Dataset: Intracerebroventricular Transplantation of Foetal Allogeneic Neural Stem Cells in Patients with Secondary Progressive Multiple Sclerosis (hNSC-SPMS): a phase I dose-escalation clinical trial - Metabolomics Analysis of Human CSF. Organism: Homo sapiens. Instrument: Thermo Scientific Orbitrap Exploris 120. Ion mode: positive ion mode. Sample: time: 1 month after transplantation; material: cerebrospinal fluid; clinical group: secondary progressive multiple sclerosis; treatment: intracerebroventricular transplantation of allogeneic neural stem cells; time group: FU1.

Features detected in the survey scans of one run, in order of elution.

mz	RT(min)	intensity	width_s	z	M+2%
756.5519	2.13	2.5e5	1	1	-
764.5568	2.13	2.4e5	1	1	-
249.0585	2.13	2.4e5	1	-	-
856.5830	2.13	2.2e5	1	1	-
294.9389	2.13	2.2e5	1	-	-
807.6355	2.13	2.0e5	1	-	-
918.5421	2.13	1.9e5	1	-	-
186.9809	2.13	1.8e5	1	-	-
138.9954	2.13	1.8e5	1	-	-
181.9882	2.13	1.7e5	2	-	-
250.0382	2.13	1.7e5	1	-	-
768.5532	2.13	1.6e5	1	1	-
265.0898	2.13	1.4e5	1	-	-
809.6536	2.13	1.4e5	10	1	-
430.9139	2.13	1.3e5	2	-	-
779.6042	2.13	1.3e5	1	-	-
183.9856	2.13	1.2e5	2	-	-
772.6206	2.13	1.1e5	8	1	-
266.0871	2.13	1.1e5	1	-	-
200.0004	2.13	1.1e5	1	-	-
799.6693	2.13	1.1e5	9	1	-
226.0424	2.13	1.0e5	1	-	-
208.0318	2.13	1.0e5	1	-	-
862.5547	2.13	9.6e4	2	-	-
787.0383	2.13	9.3e4	2	-	-
209.9461	2.13	9.0e4	1	-	-
201.9909	2.13	7.1e4	1	-	-
860.5101	2.13	5.4e4	1	-	-
720.5546	2.13	4.9e4	6	-	-
263.0562	2.13	5.3e5	2	-	-
744.5916	2.13	2.5e5	11	1	-
298.1108	2.13	1.6e5	2	-	-
151.1230	2.13	1.1e5	2	-	-
820.6225	2.13	1.1e5	11	1	-
822.6372	2.13	8.8e4	9	1	-
718.5755	2.13	7.7e4	10	-	-
433.7993	2.13	6.2e4	1	-	-
265.0530	2.13	6.1e4	1	-	-
822.5983	2.13	5.9e4	6	-	-
298.2458	2.13	4.6e4	5	-	-
151.1117	2.14	3.2e5	1	-	-
109.0650	2.14	2.0e5	1	-	-
782.1888	2.14	1.4e5	16	-	-
798.5999	2.14	1.3e5	11	-	-
780.1913	2.14	1.2e5	2	-	-
704.1933	2.14	1.1e5	4	1	-
357.0493	2.14	6.3e4	2	-	-
819.5747	2.14	6.3e4	12	2	-
313.2374	2.14	8.0e5	1	-	-
301.0754	2.14	4.4e5	1	-	-
241.0742	2.14	3.1e5	1	-	-
375.2119	2.14	2.6e5	1	-	-
776.2329	2.14	2.4e5	8	-	-
407.3462	2.14	1.6e5	4	-	-
807.0690	2.14	8.2e4	3	-	-
410.2595	2.14	5.0e4	2	-	-
209.1536	2.15	2.3e5	1	-	-
258.2791	2.15	1.6e5	2	-	-
182.1539	2.15	1.1e5	1	-	-
100.1123	2.15	7.3e4	10	-	-
784.1870	2.15	5.7e4	11	-	-
370.8109	2.15	4.9e4	3	-	-
299.1040	2.15	7.8e5	1	-	-
103.9555	2.15	4.8e5	8	-	-
147.9837	2.15	4.0e5	4	-	-
415.2116	2.15	3.2e5	1	-	-
192.1383	2.15	2.7e5	1	-	-
99.0139	2.15	2.3e5	4	-	-
215.1642	2.15	1.6e5	1	-	-
197.1536	2.15	9.5e4	1	-	-
77.9988	2.15	8.7e4	7	-	-
398.8423	2.15	8.3e4	4	-	-
366.3068	2.15	5.9e4	3	-	-
379.3145	2.15	5.6e4	4	-	-
489.0713	2.16	5.2e5	3	1	22
431.0681	2.16	3.2e5	2	1	22
85.0761	2.16	3.0e5	2	-	-
90.0084	2.16	1.4e5	2	-	-
779.2311	2.16	7.9e4	5	-	-
94.0452	2.16	4.6e4	2	-	-
113.0711	2.16	5.4e5	2	-	-
83.0605	2.16	2.7e5	2	-	-
409.2560	2.16	1.9e5	2	-	-
449.0788	2.16	8.4e4	3	-	-
98.0137	2.16	8.3e4	4	-	-
243.1955	2.16	6.7e4	4	-	-
181.1223	2.16	6.4e4	1	-	-
359.0286	2.16	5.4e4	2	-	-
350.3418	2.16	5.0e4	3	-	-
225.1485	2.16	6.8e5	1	-	-
299.1829	2.16	2.3e5	4	-	-
165.1386	2.16	1.7e5	2	-	-
111.1170	2.17	6.5e5	1	-	-
311.1853	2.17	5.2e5	1	-	-
797.5899	2.17	1.6e5	10	2	-
357.3014	2.17	1.5e5	6	2	-
88.5091	2.17	1.1e5	8	-	-
111.5219	2.17	9.9e4	3	-	-
69.0698	2.17	9.5e4	1	-	-
758.6260	2.17	6.4e4	3	-	-
406.8397	2.17	6.3e4	6	-	-
173.1648	2.17	6.7e5	1	-	-
327.0082	2.17	4.9e5	1	-	-
112.0181	2.17	4.7e5	11	-	-
329.0053	2.17	4.4e5	1	-	-
808.0771	2.17	2.0e5	2	-	-
784.0776	2.17	1.9e5	2	-	-
296.1464	2.17	1.8e5	3	-	-
785.0856	2.17	1.7e5	4	-	-
795.0692	2.17	1.7e5	3	-	-
140.0819	2.17	1.6e5	1	-	-
772.0779	2.17	1.5e5	1	-	-
87.0918	2.17	1.2e5	2	-	-
111.0919	2.17	9.3e4	1	-	-
101.0712	2.17	8.6e4	2	-	-
821.0851	2.17	8.0e4	4	2	-
370.3092	2.17	8.0e4	6	-	-
709.1490	2.17	7.8e4	5	1	57
433.7719	2.17	6.7e4	3	-	-
586.3095	2.17	6.2e4	3	-	-
393.8319	2.17	5.4e4	4	-	-
706.1917	2.17	5.3e4	3	-	-
407.8476	2.17	5.1e4	7	-	-
781.0535	2.17	5.0e4	3	-	-
110.5219	2.18	6.1e5	8	-	-
796.0769	2.18	2.5e5	2	2	-
90.0084	2.18	1.2e5	1	-	-
810.0927	2.18	1.2e5	6	-	-
785.1467	2.18	9.2e4	1	-	-
794.0615	2.18	7.5e4	3	-	-
163.9905	2.18	7.2e4	8	-	-
669.1563	2.18	6.9e4	5	-	-
209.9461	2.18	4.6e4	1	-	-
209.1536	2.18	3.9e5	1	-	-
484.1160	2.18	1.0e5	4	-	-
295.1177	2.19	7.6e5	1	-	-
488.3009	2.19	5.7e5	1	1	-
505.1813	2.19	5.5e5	1	1	-
119.0859	2.19	5.2e5	1	-	-
299.1489	2.19	5.1e5	1	-	-
276.0956	2.19	5.1e5	1	2	-
135.0805	2.19	4.2e5	1	-	-
165.0758	2.19	3.4e5	1	-	-
494.2541	2.19	2.4e5	1	-	-
614.8582	2.19	1.2e5	1	-	-
135.0792	2.19	8.3e4	1	-	-
356.0688	2.20	6.5e5	1	1	14
357.0669	2.20	4.7e5	1	1	-
243.5221	2.20	3.2e5	1	-	-
266.1388	2.20	3.1e5	1	-	-
408.1180	2.20	2.8e5	1	-	-
391.0914	2.20	2.7e5	1	-	-
223.0087	2.20	1.9e5	1	-	-
515.1365	2.20	1.9e5	1	-	-
249.2061	2.20	1.3e5	1	-	-
211.1693	2.20	1.3e5	1	-	-
435.0555	2.20	1.3e5	1	-	-
299.0618	2.20	1.2e5	1	-	-
151.1117	2.20	1.2e5	1	-	-
445.0110	2.20	1.1e5	2	-	-
169.1223	2.20	7.3e4	6	-	-
75.0998	2.20	6.7e4	9	-	-
265.0895	2.20	5.2e4	2	-	-
295.1905	2.20	7.9e5	1	-	-
271.1880	2.20	5.6e5	1	-	-
330.3369	2.20	5.8e4	2	-	-
90.0084	2.20	9.4e4	2	-	-
227.2006	2.20	6.4e4	2	-	-
153.1274	2.20	4.7e4	3	-	-
113.0711	2.21	4.0e5	1	-	-
83.0605	2.21	2.8e5	1	-	-
172.1695	2.21	2.0e5	1	-	-
124.0871	2.21	2.0e5	1	-	-
171.1379	2.21	1.1e5	1	-	-
199.1229	2.21	7.7e4	1	-	-
185.1356	2.21	6.4e5	1	1	-
167.1251	2.21	4.4e5	1	-	-
423.1991	2.21	1.8e5	1	-	-
183.9883	2.21	5.3e4	3	-	-
298.3469	2.22	4.2e5	2	1	-
413.2875	2.22	2.6e5	1	-	-
808.0768	2.22	1.3e5	12	-	-
111.5220	2.22	8.1e4	3	-	-
373.2948	2.22	7.8e4	1	-	-
913.1984	2.22	5.6e4	4	-	-
201.1849	2.22	1.0e5	1	-	-
433.2652	2.22	7.9e4	5	-	-
807.0691	2.22	7.2e4	4	-	-
188.0921	2.23	7.6e5	1	-	-
114.0735	2.23	6.8e5	1	-	-
167.0554	2.23	1.9e5	2	-	-
149.0448	2.23	1.8e5	1	-	-
99.0138	2.23	1.5e5	2	-	-
190.0714	2.23	1.1e5	2	-	-
344.3523	2.23	9.3e4	2	-	-
179.1066	2.23	1.9e5	1	-	-
137.1326	2.23	1.8e5	1	-	-
305.1724	2.23	1.3e5	1	-	-
323.1466	2.24	3.5e5	2	1	-
90.0084	2.24	8.9e4	2	-	-
411.2719	2.24	5.0e4	2	-	-
212.2009	2.25	3.1e5	1	-	-
795.5740	2.25	2.2e5	13	2	-
369.2612	2.25	1.6e5	1	-	-
329.2688	2.25	1.2e5	2	-	-
790.2485	2.25	6.3e4	11	-	-
433.7716	2.25	5.7e4	4	-	-
256.2271	2.25	5.0e4	1	-	-
83.0605	2.25	3.4e5	1	-	-
113.0711	2.25	3.0e5	2	-	-
124.0870	2.25	2.8e5	1	-	-
87.0918	2.25	1.5e5	1	-	-
505.0871	2.25	1.3e5	3	1	31
371.3269	2.25	8.6e4	2	-	-
281.1383	2.26	1.6e5	1	-	-
90.0084	2.26	7.3e4	1	-	-
235.1329	2.26	1.8e5	1	-	-
257.1148	2.26	1.4e5	1	-	-
111.5218	2.26	6.7e4	1	-	-
224.0633	2.27	7.5e5	1	-	-
299.0618	2.27	6.1e5	1	-	-
816.5885	2.27	3.1e5	1	1	-
281.0511	2.27	3.1e5	1	-	-
790.5726	2.27	2.8e5	1	1	-
159.9692	2.27	2.6e5	2	-	-
794.5683	2.27	2.3e5	13	-	-
322.0778	2.27	1.9e5	1	-	-
369.0124	2.27	1.9e5	1	-	-
180.9898	2.27	1.6e5	2	-	-
315.0931	2.27	1.4e5	1	-	-
764.5567	2.27	1.3e5	1	-	-
856.5835	2.27	1.3e5	1	-	-
186.9810	2.27	1.1e5	2	-	-
849.5424	2.27	9.7e4	1	-	-
756.5520	2.27	9.6e4	1	1	-
138.9954	2.27	8.7e4	1	-	-
264.0902	2.27	8.6e4	1	-	-
300.0783	2.27	8.6e4	1	-	-
390.9944	2.27	7.0e4	1	-	-
793.5930	2.27	6.0e4	2	-	-
767.5768	2.27	5.7e4	4	-	-
181.9882	2.27	5.0e4	2	-	-
338.0740	2.27	2.0e5	1	-	-
339.0719	2.27	1.4e5	1	-	-
332.1197	2.27	1.3e5	1	-	-
329.2300	2.27	1.0e5	1	-	-
356.3524	2.27	6.9e4	3	-	-
367.2456	2.28	3.3e5	2	-	-
179.1543	2.28	1.9e5	1	-	-
327.2531	2.28	1.3e5	3	1	-
252.1198	2.28	1.0e5	1	-	-
99.0138	2.28	1.2e5	2	-	-
433.0473	2.28	9.3e4	1	-	-
324.3262	2.28	8.7e4	2	1	-
415.0368	2.28	7.5e4	3	-	-
307.1880	2.28	5.5e4	3	-	-
402.3579	2.28	5.5e4	3	-	-
299.2581	2.29	2.3e5	1	-	-
277.1774	2.29	1.1e5	1	-	-
111.5220	2.29	7.7e4	3	-	-
524.3715	2.29	7.5e4	8	-	-
810.0929	2.29	7.0e4	8	-	-
264.0354	2.29	4.8e5	1	-	-
284.5485	2.29	1.7e5	1	-	-
851.5582	2.29	1.5e5	3	1	-
900.5710	2.29	1.2e5	1	-	-
368.2488	2.29	6.5e4	2	-	-
237.1850	2.29	4.8e4	4	-	-
902.5850	2.29	4.8e4	4	-	-
563.0902	2.29	6.7e5	1	1	24
391.0912	2.29	4.3e5	1	-	-
558.1347	2.29	3.8e5	1	-	-
83.0605	2.29	3.4e5	2	-	-
195.1016	2.29	2.8e5	1	-	-
523.0976	2.29	1.8e5	1	-	-
87.0918	2.29	1.2e5	2	-	-
874.5549	2.29	8.4e4	5	1	-
822.5964	2.29	5.1e4	7	-	-
359.0286	2.29	4.7e4	1	-	-
113.0711	2.30	6.4e5	2	-	-
209.1536	2.30	4.7e5	1	-	-
124.0871	2.30	4.6e5	1	-	-
560.1317	2.30	1.6e5	2	-	-
199.1693	2.30	8.6e4	2	-	-
315.0931	2.31	4.6e5	1	-	-
644.1902	2.31	3.7e5	3	1	33
299.0618	2.31	2.8e5	1	-	-
595.1374	2.31	1.7e5	2	1	38
225.0429	2.31	1.5e5	2	-	-
248.0589	2.31	1.2e5	2	-	-
491.0851	2.31	1.1e5	1	-	-
649.1456	2.31	8.9e4	2	1	37
322.0778	2.31	8.7e4	1	-	-
260.0182	2.31	8.4e4	1	-	-
373.0805	2.31	6.3e4	3	-	-
300.0609	2.31	6.1e4	1	-	-
361.5581	2.31	5.9e4	2	-	-
694.1178	2.31	3.4e5	3	1	27
355.0700	2.31	3.3e5	1	1	13
509.0739	2.31	1.9e5	1	-	-
926.2492	2.31	1.5e5	5	1	66
99.0138	2.31	9.7e4	2	-	-
358.3681	2.31	8.4e4	5	-	-
653.1252	2.31	6.4e4	2	1	-
791.2490	2.31	5.2e4	3	1	-
382.0714	2.31	5.0e4	2	-	-
833.0849	2.31	4.8e4	5	-	-
291.1956	2.32	6.3e5	1	-	-
276.1594	2.32	5.0e5	1	-	-
931.2048	2.32	1.9e5	4	1	65
691.1593	2.32	1.6e5	3	1	16
473.0400	2.32	1.6e5	2	1	-
451.0580	2.32	1.5e5	1	-	-
485.1128	2.32	2.3e5	2	1	-
480.1574	2.32	6.0e4	1	-	-
113.0711	2.33	7.3e5	1	-	-
628.1952	2.33	7.1e5	2	1	32
633.1506	2.33	6.4e5	2	1	39
124.0871	2.33	5.9e5	1	-	-
83.0605	2.33	5.3e5	1	-	-
87.0918	2.33	2.0e5	1	-	-
163.0978	2.33	1.4e5	1	-	-
179.0927	2.33	1.0e5	1	-	-
693.1175	2.33	5.8e5	3	-	-
357.0493	2.33	2.7e5	3	-	-
354.2851	2.33	7.8e4	1	-	-
934.2041	2.33	7.1e4	4	1	-
375.0600	2.33	5.0e4	1	-	-
332.3313	2.34	4.7e5	4	1	-
522.3557	2.34	1.0e5	9	-	-
111.5220	2.34	6.6e4	4	-	-
429.0889	2.34	7.8e5	1	1	19
407.1830	2.34	1.6e5	1	-	-
225.0429	2.34	8.4e4	1	-	-
314.3418	2.34	6.4e5	6	1	-
449.1640	2.34	1.8e5	1	-	-
381.2613	2.34	5.5e4	2	-	-
309.2062	2.35	1.5e5	1	-	-
304.8944	2.35	5.0e4	5	-	-
319.2245	2.35	5.0e4	5	-	-
419.1831	2.35	7.3e5	1	1	-
414.2277	2.35	5.4e5	1	1	-
105.9537	2.35	2.7e5	6	-	-
397.2010	2.35	1.3e5	1	-	-
197.1536	2.35	6.8e4	2	-	-
431.2982	2.36	7.3e4	2	-	-
90.0084	2.36	6.2e4	4	-	-
912.1978	2.36	6.1e4	9	-	-
822.0923	2.36	5.6e4	12	-	-
914.1965	2.36	4.9e4	4	-	-
209.1536	2.36	3.9e5	1	-	-
387.2719	2.36	1.5e5	1	-	-
393.2613	2.36	5.1e4	4	-	-
113.0711	2.37	3.3e5	2	-	-
637.1091	2.37	2.9e5	3	-	-
343.2455	2.37	2.4e5	1	-	-
579.1057	2.37	9.8e4	2	-	-
597.1166	2.37	8.2e4	1	-	-
580.1064	2.37	6.3e4	2	1	-
101.0711	2.37	5.9e4	2	-	-
727.1437	2.37	5.6e4	3	1	49
762.1810	2.37	5.1e4	3	1	-
267.1720	2.37	6.6e5	1	1	-
289.1540	2.37	5.6e5	1	1	-
299.2193	2.37	3.4e5	2	-	-
124.0871	2.37	3.3e5	1	-	-
83.0605	2.37	1.9e5	2	-	-
211.1094	2.37	1.2e5	1	-	-
745.1546	2.37	7.7e4	2	1	45
330.1805	2.37	7.5e4	1	-	-
216.9227	2.37	6.7e4	6	-	-
123.9645	2.38	6.2e5	8	-	-
103.9555	2.38	5.6e5	4	-	-
249.1850	2.38	3.5e5	1	1	-
80.0495	2.38	2.8e5	8	-	-
147.9836	2.38	5.4e5	8	-	-
235.1693	2.38	3.5e5	1	-	-
241.1774	2.38	2.3e5	1	-	-
355.2844	2.38	3.0e5	1	-	-
487.0921	2.38	2.8e5	1	1	-
555.1764	2.38	9.9e4	1	-	-
381.2612	2.38	7.4e4	1	-	-
593.1582	2.38	7.3e4	3	1	33
335.2194	2.38	5.5e4	3	-	-
179.0927	2.38	5.3e4	3	-	-
577.1057	2.38	5.2e4	2	-	-
339.2893	2.39	6.8e4	2	-	-
257.2112	2.39	6.1e4	2	-	-
357.3001	2.39	2.7e5	1	1	-
632.1540	2.39	9.2e4	1	-	-
465.2802	2.39	7.8e4	1	-	-
375.3105	2.39	6.5e4	2	-	-
417.3452	2.40	6.3e5	1	1	-
113.0711	2.40	5.9e5	1	-	-
124.0871	2.40	3.7e5	1	-	-
465.0132	2.40	5.8e4	1	-	-
807.6354	2.40	5.2e4	1	-	-
859.6018	2.40	4.6e4	1	-	-
167.0554	2.40	7.4e5	1	-	-
406.1385	2.40	4.5e5	2	1	-
